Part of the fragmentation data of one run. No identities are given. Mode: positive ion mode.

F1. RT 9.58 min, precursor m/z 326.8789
90.984 100
158.969 56
190.904 16
251.916 6
191.981 4
215.067 4
261.913 4
203.064 4
210.884 3
124.088 3
156.955 3
202.876 3
262.899 3
311.094 3
325.175 3
91.982 3
122.025 3
284.819 3
304.918 3
158.935 2
191.906 2
263.886 2

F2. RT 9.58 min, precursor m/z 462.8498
90.985 100
158.970 96
226.954 84
227.958 18
294.969 12
226.930 11
255.992 8
263.104 8
198.965 8
202.140 8
346.788 8
252.879 8
395.024 8
161.033 7
262.929 7
148.012 6
461.028 6
107.973 6
200.955 6
324.898 5
228.952 5
261.037 5

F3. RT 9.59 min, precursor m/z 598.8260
226.955 100
158.968 39
362.931 38
90.986 29
430.917 15
200.960 13
227.959 12
294.935 10
83.056 9
184.890 9
361.058 9
225.197 8
226.908 8
259.889 8
190.020 7
240.968 7
406.918 7
446.727 7
185.893 6
212.920 6
228.959 6
329.013 6

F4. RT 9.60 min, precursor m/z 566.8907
226.954 100
362.926 33
158.970 29
430.913 24
227.963 15
282.273 14
80.957 13
563.370 13
362.812 12
294.943 12
83.039 11
394.904 11
266.273 11
344.938 10
106.967 9
560.583 9
329.345 9
117.964 9
364.918 9
430.810 8
195.957 8
232.874 7

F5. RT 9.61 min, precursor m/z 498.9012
226.956 100
158.965 21
90.983 14
362.924 6
363.004 6
497.300 5
184.895 5
362.948 5
228.962 4
354.941 4
156.994 4
202.937 4
128.954 4
158.908 3
330.145 3
496.335 3
145.092 3
193.122 3
294.953 3
266.105 3
263.932 3
299.953 3

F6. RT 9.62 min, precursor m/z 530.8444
226.954 100
158.970 32
90.984 22
394.891 7
255.070 5
362.939 5
90.968 4
228.957 4
352.076 4
172.995 4
464.987 4
172.042 4
296.970 3
530.838 3
171.063 3
173.992 3
228.032 3
362.915 3
454.946 3
227.258 3
465.246 3
487.987 3

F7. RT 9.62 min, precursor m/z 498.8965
226.955 100
158.969 34
90.983 25
362.928 18
252.883 13
497.279 12
496.319 12
430.912 10
179.086 9
454.945 8
497.329 8
294.944 8
384.942 7
298.971 6
228.954 5
429.288 5
184.896 5
202.900 5
357.142 5
191.898 5
284.818 5
153.011 5

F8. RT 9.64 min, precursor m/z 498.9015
226.956 100
158.970 31
90.984 24
496.329 12
496.834 7
227.963 6
362.932 5
496.293 5
338.143 5
496.372 5
294.076 5
478.413 5
284.830 4
365.024 4
216.927 4
418.991 4
192.936 4
355.807 4
364.934 4
411.266 4
226.922 3
261.074 3

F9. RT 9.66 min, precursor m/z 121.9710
121.971 100
80.946 5

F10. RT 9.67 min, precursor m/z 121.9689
121.971 100
113.578 22

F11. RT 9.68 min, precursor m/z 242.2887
242.288 100
158.058 12
216.133 10
200.073 10
106.958 9
163.093 7
133.977 7
99.123 5
175.957 5
184.984 5

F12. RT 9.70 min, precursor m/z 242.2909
242.290 100
107.968 8
85.109 7
113.143 6
214.120 6
184.056 5
130.979 4
203.119 4
151.991 3

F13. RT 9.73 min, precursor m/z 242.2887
242.286 100
107.973 15
215.134 7
113.140 6
200.057 5
175.965 4
177.055 3
216.127 3

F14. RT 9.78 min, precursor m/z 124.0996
83.066 100
121.865 38
115.971 30

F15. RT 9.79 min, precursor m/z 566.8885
226.955 100
362.932 22
158.968 22
430.920 18
90.984 14
359.954 7
282.284 7
294.940 7
284.818 6
295.901 6
547.524 6
432.961 5
429.324 5
129.987 5
308.840 5
147.032 4
158.941 4
362.870 4
396.951 4
518.179 4
101.071 4
498.885 4

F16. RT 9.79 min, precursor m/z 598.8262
226.956 100
362.927 34
158.970 34
430.912 22
90.984 16
294.946 15
260.938 7
432.963 7
596.589 7
113.103 6
197.020 6
115.862 6
239.031 5
393.920 5
532.237 5
556.957 5
82.951 5
395.063 5
226.874 5
256.919 5
230.968 5
340.363 5

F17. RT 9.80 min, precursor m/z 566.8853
226.953 100
158.969 57
430.916 52
294.943 34
362.929 26
90.982 19
546.525 17
565.339 17
564.610 15
300.291 13
363.933 11
252.880 10
283.272 9
455.967 9
547.524 9
431.002 9
175.954 8
217.048 8
502.965 8
158.932 8
521.036 8
250.925 8

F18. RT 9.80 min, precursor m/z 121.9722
121.973 100
96.090 13
82.958 6
83.070 6

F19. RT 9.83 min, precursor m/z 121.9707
121.971 100
81.079 6
93.072 3

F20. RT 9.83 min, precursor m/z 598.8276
226.954 100
158.969 35
362.922 25
90.984 13
294.935 12
430.912 11
200.954 10
340.358 7
532.993 7
531.050 6
232.024 6
278.908 6
395.855 5
578.810 5
595.247 5
132.989 5
509.900 5
268.964 5
295.899 4
328.891 4
235.962 4
263.961 4

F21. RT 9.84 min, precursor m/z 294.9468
90.984 100
158.969 84
226.955 69
226.906 8
227.950 6
137.061 5
293.120 5
91.991 4
109.105 3
236.987 3
90.961 3
156.989 3
132.003 3
255.289 3
159.969 3
191.014 3

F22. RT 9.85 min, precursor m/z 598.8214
226.952 100
362.928 28
158.969 28
90.982 26
294.940 22
200.956 11
363.922 9
256.917 7
458.372 7
404.928 6
203.123 6
430.908 6
595.376 6
596.393 6
235.067 6
337.061 6
226.924 5
429.193 5
159.977 5
464.963 5
487.859 5
431.923 5

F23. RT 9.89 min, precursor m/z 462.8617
226.956 100
90.984 40
158.969 35
230.008 6
259.998 4
159.979 4
91.990 3
191.032 3
237.110 3
228.959 3
256.973 3
258.886 3
294.936 3
176.983 2
197.009 2
362.924 2
396.964 2
398.914 2
324.147 2
326.994 2
160.967 2
394.940 2

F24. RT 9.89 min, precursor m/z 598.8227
226.957 100
362.926 42
158.969 37
90.984 34
294.945 26
596.594 10
227.953 9
392.847 7
496.987 7
414.785 6
464.944 6
162.029 6
200.980 6
520.357 6
270.829 5
340.360 5
365.011 5
156.101 5
226.923 5
292.986 5
295.940 5
284.301 5

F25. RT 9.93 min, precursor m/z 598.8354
226.955 100
158.969 37
362.926 22
90.984 18
226.928 17
294.944 14
430.916 11
533.006 7
326.950 7
227.962 7
223.123 7
307.902 6
226.837 6
140.079 6
363.927 5
200.950 5
313.274 5
430.989 5
209.039 5
158.943 5
161.022 5
256.969 5

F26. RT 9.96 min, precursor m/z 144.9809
121.972 100
131.966 11
123.970 5
116.982 3

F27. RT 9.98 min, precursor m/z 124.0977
83.069 100
107.069 34

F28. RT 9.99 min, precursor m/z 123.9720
123.970 100
83.065 28
84.050 11

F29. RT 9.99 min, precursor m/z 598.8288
226.955 100
294.939 42
362.930 36
158.969 34
90.984 25
430.924 17
433.008 10
264.279 9
304.983 8
163.009 7
200.959 7
415.919 7
476.051 7
258.874 6
462.842 6
529.415 6
565.959 6
256.962 6
526.834 6
265.150 5
519.013 5
195.976 5

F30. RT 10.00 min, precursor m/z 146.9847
123.970 100
146.985 28
133.966 13
121.972 5

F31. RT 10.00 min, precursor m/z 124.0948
124.093 100
82.074 2
107.069 1
116.980 1
84.056 1
83.066 1

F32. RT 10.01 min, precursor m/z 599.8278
226.956 100
158.970 41
362.925 31
294.944 26
90.983 15
430.916 14
216.914 11
200.954 8
415.154 7
282.152 7
362.351 6
364.932 6
163.002 6
168.898 6
272.896 6
283.989 6
441.346 5
557.387 5
99.114 5
396.883 5
434.940 5
512.956 5

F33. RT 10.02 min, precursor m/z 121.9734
121.972 100
122.102 14
122.078 13

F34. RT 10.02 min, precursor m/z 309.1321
309.133 100
173.022 10
213.988 10
264.096 7
307.168 7
172.990 7
223.087 6
174.941 6
270.135 6
144.981 6
175.954 6
240.845 6
115.955 5
226.128 4
249.071 4
242.148 4

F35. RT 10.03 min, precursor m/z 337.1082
337.105 100
258.150 8
296.331 8
261.788 7
147.086 6
335.262 6
270.984 5
296.940 5
278.156 5
169.035 4
207.961 4
269.139 4
335.155 4

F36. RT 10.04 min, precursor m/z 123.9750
83.067 100

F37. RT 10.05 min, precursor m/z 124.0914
124.093 100
83.068 1

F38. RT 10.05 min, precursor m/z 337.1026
337.106 100
269.079 8
235.138 7
335.220 7
151.990 6
135.003 6
295.025 6
158.892 5
138.073 4
335.016 4
169.036 4
253.169 4
290.231 4
81.074 4
90.984 4
203.050 4
294.992 4
334.966 3

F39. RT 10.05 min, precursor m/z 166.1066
124.095 100
83.066 31
126.074 21
125.103 20
126.060 20
150.084 20
125.090 17
80.955 15
123.086 12

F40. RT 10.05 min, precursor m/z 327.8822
90.984 100
158.969 59
200.954 8
305.010 5
190.904 5
191.034 4
160.972 4
190.972 4
228.902 3
259.133 3
262.968 3
108.993 3
154.163 3
156.080 3
205.007 3
230.893 3
262.901 3
153.989 3
159.972 3
210.879 3

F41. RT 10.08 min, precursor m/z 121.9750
121.971 100
104.965 6

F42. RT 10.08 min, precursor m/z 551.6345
551.634 100
298.346 46
226.953 22
90.985 14
299.354 10
326.896 10
80.959 6
296.340 6
216.923 6
416.959 6
158.973 5
354.913 5
382.926 5
107.972 5
250.246 5
505.261 5
190.910 5
438.400 5
243.949 5
283.023 5
414.921 5
534.515 5

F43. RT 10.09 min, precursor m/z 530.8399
226.955 100
158.970 16
90.982 14
256.964 8
227.960 6
294.943 5
362.925 5
120.993 3
159.970 3
326.883 3
317.208 2
507.342 2

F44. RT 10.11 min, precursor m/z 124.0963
124.093 100
83.067 4
84.073 1

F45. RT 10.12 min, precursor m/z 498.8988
226.955 100
158.971 29
90.983 29
362.924 13
185.893 5
91.988 5
226.908 5
294.937 4
184.892 3
157.838 3
228.972 3
260.980 3
256.047 3
334.202 3
364.984 2
432.936 2
161.017 2
297.127 2
95.096 2
121.018 2
80.953 2
231.251 2

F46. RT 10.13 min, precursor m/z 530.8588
226.954 100
158.969 38
90.983 22
296.981 5
191.034 4
256.968 4
294.956 4
486.292 4
200.955 3
184.893 3
195.982 3
297.028 3
364.935 3
180.988 3
280.985 3
87.049 2
157.000 2
227.956 2
268.941 2
302.000 2
424.901 2
91.987 2

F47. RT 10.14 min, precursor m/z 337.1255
132.992 100
268.995 93
200.949 76
206.146 73
254.146 69
203.037 67
335.160 64
335.219 51
317.292 49
268.106 44
135.011 42
198.997 38

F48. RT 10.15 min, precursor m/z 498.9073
226.954 100
158.970 21
90.983 14
294.943 10
362.927 9
228.959 5
328.881 3
135.010 2

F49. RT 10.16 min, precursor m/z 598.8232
226.955 100
158.967 43
362.933 27
430.915 20
90.982 18
294.944 17
200.954 14
226.918 9
363.936 8
297.027 7
163.004 6
429.222 6
596.634 6
174.949 6
192.929 6
465.206 6
167.025 5
266.890 5
399.935 5
267.969 5
266.053 5
518.994 5

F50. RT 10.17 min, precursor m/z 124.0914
124.092 100
83.068 5
107.064 2
106.078 1
82.937 1

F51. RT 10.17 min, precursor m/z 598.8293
226.956 100
362.924 32
158.969 16
90.984 14
294.941 14
430.902 9
362.889 6
538.288 4
362.960 4
363.933 4
135.010 4
326.018 4
595.500 4
209.078 3
158.940 3
228.825 3
283.235 3
325.034 3
453.198 3
296.942 3
441.912 3
534.015 3

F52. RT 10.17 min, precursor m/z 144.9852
121.972 100
144.987 19
131.967 11
123.971 9

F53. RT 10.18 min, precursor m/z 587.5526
587.551 100
226.952 30
227.032 16
352.893 16
216.921 16
200.951 13
420.951 13
158.963 13
331.956 11
140.071 9
365.174 9
553.822 9
554.361 8
82.953 8
190.908 8
322.975 8
349.987 8
218.915 7
449.284 7
235.964 7
548.991 7
169.011 7

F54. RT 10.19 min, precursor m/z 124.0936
124.093 100
107.060 3
83.068 2
86.045 1

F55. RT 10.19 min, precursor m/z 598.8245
226.954 100
158.969 65
362.925 44
90.985 41
294.945 29
430.917 21
227.957 7
336.952 7
597.005 7
261.191 6
461.196 6
329.000 6
596.570 6
326.875 5
350.884 5
363.927 5
296.863 5
479.888 5
259.709 5
392.895 5
234.980 5
235.958 5

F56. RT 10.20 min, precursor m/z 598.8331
226.955 100
362.927 44
90.983 29
158.970 25
294.940 22
430.908 19
132.992 9
227.960 7
462.884 7
462.993 6
258.079 5
596.362 5
506.823 5
396.883 5
481.941 5
187.990 5
147.021 4
366.929 4
182.966 4
202.902 4
228.961 4
213.012 4

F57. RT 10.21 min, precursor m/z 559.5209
559.514 100
226.951 44
90.985 18
352.902 10
422.903 9
557.503 9
216.104 8
158.968 6
254.988 6
353.803 6
424.909 6
304.863 6
354.911 6
380.893 6
421.914 6
422.869 5
80.956 5
184.982 5
318.880 5
521.048 5
287.000 5
353.080 5

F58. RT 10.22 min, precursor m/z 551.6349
551.631 100
298.351 15
158.969 14
226.955 14
299.349 9
549.364 7
216.934 7
309.263 6
413.021 6
538.441 6
282.974 5
101.082 5
290.967 5
459.009 5
549.182 5
175.153 5
198.055 5
291.160 5
90.985 4
300.292 4
80.956 4
280.905 4

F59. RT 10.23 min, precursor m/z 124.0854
83.067 100
83.043 71
121.976 60

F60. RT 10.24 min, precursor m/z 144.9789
121.972 100
131.967 12
123.968 8

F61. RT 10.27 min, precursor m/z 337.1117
337.110 100
177.077 9
248.998 6
268.965 6
334.963 6
290.143 5
335.182 5
269.064 5

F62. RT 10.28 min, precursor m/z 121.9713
121.972 100
122.102 30
122.079 4
120.994 3

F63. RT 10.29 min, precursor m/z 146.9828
123.970 100
146.986 22
133.967 17
121.974 13
122.974 2
123.854 2

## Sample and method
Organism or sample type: Homo sapiens
Acquired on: impact
Run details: time: day 18; method: C18 reverse phase, ESI positive, Maxis Impact HD; extract: ethanol-water (9:1); material: feces; clinical group: healthy
Data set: Malawi Legume Study
Tags: Stool, metabolomics
Repository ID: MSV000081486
